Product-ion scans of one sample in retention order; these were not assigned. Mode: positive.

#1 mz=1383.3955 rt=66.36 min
mz <- c(429.4594, 430.1968, 503.2153, 681.7882, 779.7526, 1155.1049, 1185.3314, 1319.4764, 1334.5701, 1335.4659, 1349.4235, 1365.7750, 1366.4349, 1367.3835)
rel_int <- c(38, 22, 24, 21, 23, 21, 28, 21, 47, 100, 76, 35, 62, 34)

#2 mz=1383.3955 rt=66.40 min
mz <- c(341.1345, 355.1583, 429.2263, 430.2200, 487.4274, 503.3407, 504.1507, 773.7242, 1323.1528, 1325.2555, 1333.4583, 1334.4906, 1348.3591, 1365.4435)
rel_int <- c(29, 36, 55, 44, 22, 41, 25, 37, 34, 38, 26, 88, 100, 51)

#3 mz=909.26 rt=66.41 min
mz <- c(149.0448, 221.0844, 222.0853, 225.0427, 281.0510, 285.0095, 299.0614, 341.0176, 342.0177, 343.0157, 355.0696, 359.0284, 360.0290, 361.0260)
rel_int <- c(100, 82, 36, 73, 48, 59, 50, 48, 46, 39, 33, 54, 46, 36)

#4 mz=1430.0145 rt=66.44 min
mz <- c(591.5410, 601.6594, 803.5822, 834.4520, 851.6259, 853.5321, 884.0912, 1069.8289, 1143.1558, 1147.9952, 1307.1205, 1340.1949, 1370.9426, 1412.3514)
rel_int <- c(44, 100, 62, 36, 30, 43, 49, 34, 29, 36, 27, 30, 32, 96)

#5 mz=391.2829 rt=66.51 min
mz <- c(113.0294, 148.9313, 166.9647, 261.1141, 279.1135, 373.3472)
rel_int <- c(27, 100, 24, 12, 91, 6)

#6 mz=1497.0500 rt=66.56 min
mz <- c(599.6819, 600.7327, 735.6776, 873.7645, 877.7190, 878.7239, 879.7218, 880.7859, 895.7460, 896.7223, 897.7804, 898.6313, 1216.9059, 1479.5704)
rel_int <- c(20, 19, 16, 20, 56, 58, 45, 37, 84, 82, 79, 100, 33, 23)

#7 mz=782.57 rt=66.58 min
mz <- c(184.0370, 392.3883, 599.6416, 635.7419, 641.7016, 657.8616, 722.7183, 723.6702, 764.8577)
rel_int <- c(100, 4, 15, 3, 8, 5, 16, 83, 3)

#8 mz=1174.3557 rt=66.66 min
mz <- c(681.4463, 829.4929, 903.4086, 1111.5460, 1124.5166, 1125.4578, 1156.1674, 1174.3607)
rel_int <- c(2, 2, 11, 2, 15, 100, 2, 2)

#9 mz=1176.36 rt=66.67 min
mz <- c(490.4537, 549.5063, 627.6948, 830.0195, 905.2792, 1117.0653, 1118.0360, 1126.6033, 1127.4877, 1158.3547)
rel_int <- c(3, 5, 2, 3, 14, 5, 3, 25, 100, 2)

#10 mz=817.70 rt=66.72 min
mz <- c(184.0310, 185.0378, 186.0256, 799.8703)
rel_int <- c(100, 27, 9, 25)

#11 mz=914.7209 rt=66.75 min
mz <- c(601.6635, 615.6580, 617.6124, 783.7458, 821.8820, 838.9286, 854.8037, 855.7560, 865.8680, 879.9227, 882.8417, 895.9285, 896.8745, 897.8471)
rel_int <- c(24, 43, 20, 20, 55, 32, 24, 25, 30, 23, 23, 25, 92, 100)

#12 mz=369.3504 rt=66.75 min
mz <- c(95.0852, 109.1010, 135.1167, 147.1167, 149.1324, 161.1323, 175.1479, 189.1636, 203.1791, 215.1793, 233.2263, 243.2105, 259.2417, 369.3514)
rel_int <- c(7, 10, 15, 20, 9, 19, 9, 6, 6, 9, 5, 9, 9, 100)

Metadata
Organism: Papio anubis
Instrument: LTQ Orbitrap Velos (Thermo Scientific)
Material: fetal cardiac tissue
Study: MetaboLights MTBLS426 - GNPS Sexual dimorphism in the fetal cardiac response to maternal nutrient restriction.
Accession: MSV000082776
